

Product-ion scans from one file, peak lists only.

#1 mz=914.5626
strong (>30%): 303.220 439.345 667.496 685.507
medium (5-30%): 864.563
